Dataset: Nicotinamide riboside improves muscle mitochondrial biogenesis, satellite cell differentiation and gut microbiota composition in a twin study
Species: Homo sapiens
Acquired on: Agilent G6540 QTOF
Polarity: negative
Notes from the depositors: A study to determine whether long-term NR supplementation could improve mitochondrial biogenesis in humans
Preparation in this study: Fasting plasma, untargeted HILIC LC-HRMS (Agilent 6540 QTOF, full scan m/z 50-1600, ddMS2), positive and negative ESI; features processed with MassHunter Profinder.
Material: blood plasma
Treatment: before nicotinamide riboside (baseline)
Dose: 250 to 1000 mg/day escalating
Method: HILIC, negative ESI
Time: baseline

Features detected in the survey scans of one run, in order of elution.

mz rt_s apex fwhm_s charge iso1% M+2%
292.987 365 8.0e2 18 - - -
472.993 365 8.6e2 4 - - -
768.992 365 8.4e2 7 - - -
426.984 365 8.3e2 4 - - -
639.005 367 7.8e2 10 - - -
264.994 367 1.1e3 7 - - -
490.991 367 9.6e2 9 - - -
458.992 368 9.0e2 12 - - -
274.990 368 7.7e2 3 - - -
638.996 368 8.6e2 9 - - -
467.004 368 8.1e2 5 - - -
186.104 369 1.0e3 4 - - -
502.996 369 9.8e2 17 - - -
338.997 369 8.7e2 11 - - -
587.002 369 8.5e2 24 - - -
584.997 369 8.0e2 32 - - -
508.993 370 7.9e2 13 - - -
258.999 370 9.6e2 7 - - -
524.993 370 8.6e2 27 - - -
598.995 370 8.3e2 21 - - -
659.001 370 8.1e2 14 - - -
418.993 371 1.0e3 32 - - -
350.992 372 1.0e3 35 - - -
372.993 372 9.3e2 6 - - -
134.865 372 7.9e2 51 - - -
556.997 372 8.1e2 24 - - -
434.989 372 8.0e2 10 - - -
296.997 372 8.0e2 21 - - -
118.993 372 7.9e2 40 - - -
344.987 373 9.5e2 3 - - -
685.000 373 7.7e2 13 - - -
268.987 373 9.9e2 10 - - -
341.001 373 9.3e2 10 - - -
588.995 375 8.1e2 21 - - -
356.991 375 7.8e2 10 - - -
733.001 375 7.7e2 8 - - -
306.999 375 9.7e2 12 - - -
486.996 375 9.3e2 17 - - -
281.035 375 9.2e2 5 - - -
422.998 375 9.2e2 15 - - -
